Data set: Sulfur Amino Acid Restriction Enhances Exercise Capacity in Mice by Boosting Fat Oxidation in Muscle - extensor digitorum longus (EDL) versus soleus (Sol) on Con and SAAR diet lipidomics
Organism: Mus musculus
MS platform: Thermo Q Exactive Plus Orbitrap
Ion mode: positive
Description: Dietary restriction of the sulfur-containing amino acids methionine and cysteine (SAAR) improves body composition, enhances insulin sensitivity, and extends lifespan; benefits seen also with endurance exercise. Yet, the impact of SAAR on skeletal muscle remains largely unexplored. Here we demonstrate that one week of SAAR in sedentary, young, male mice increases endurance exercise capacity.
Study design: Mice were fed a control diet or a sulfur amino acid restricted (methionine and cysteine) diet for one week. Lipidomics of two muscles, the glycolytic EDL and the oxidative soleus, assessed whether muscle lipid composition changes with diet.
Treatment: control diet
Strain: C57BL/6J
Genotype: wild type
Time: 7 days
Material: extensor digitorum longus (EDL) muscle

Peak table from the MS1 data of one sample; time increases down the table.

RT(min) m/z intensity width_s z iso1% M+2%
17.70 651.684 2.6e5 28 - - -
17.72 892.760 8.0e5 14 1 56 -
17.72 780.755 6.9e5 192 - - -
17.72 577.519 4.3e5 10 - - -
17.72 756.613 4.0e5 11 1 54 -
17.72 867.706 2.4e5 18 - - -
17.75 818.734 2.2e6 56 1 52 -
17.75 958.806 1.7e6 11 1 62 -
17.75 955.779 5.0e5 38 - - -
17.75 816.719 2.6e5 14 - - -
17.75 954.811 2.2e5 7 - - -
17.77 935.730 1.8e6 11 1 61 -
17.77 529.461 1.3e6 10 1 33 -
17.77 884.733 9.4e5 17 1 57 -
17.77 895.738 5.5e5 13 - - -
17.77 577.591 5.3e5 20 1 38 -
17.77 594.618 4.8e5 28 1 48 -
17.77 806.620 2.2e5 20 - - -
17.79 826.670 6.8e5 10 1 52 -
17.79 800.654 6.8e5 8 1 58 -
17.79 772.623 5.0e5 8 1 47 -
17.79 978.776 3.4e5 29 1 77 -
17.79 852.729 2.5e5 22 - - -
17.79 786.708 2.4e5 78 - - -
17.82 790.690 2.0e6 13 1 51 -
17.82 792.708 1.6e6 11 1 57 -
17.82 863.537 1.1e6 13 1 42 -
17.82 736.645 9.6e5 8 1 52 -
17.82 664.660 7.0e5 11 - - -
17.82 786.414 5.1e5 11 1 46 -
17.82 575.503 4.9e5 15 1 53 -
17.82 784.457 4.0e5 11 - - -
17.82 847.738 3.9e5 14 - - -
17.82 749.547 3.7e5 8 - - -
17.82 792.605 3.2e5 24 1 81 -
17.82 828.687 3.0e5 8 - - -
17.82 321.315 2.8e5 194 - - -
17.82 938.781 2.6e5 63 - - -
17.82 780.671 2.6e5 11 - - -
17.82 773.642 2.3e5 6 - - -
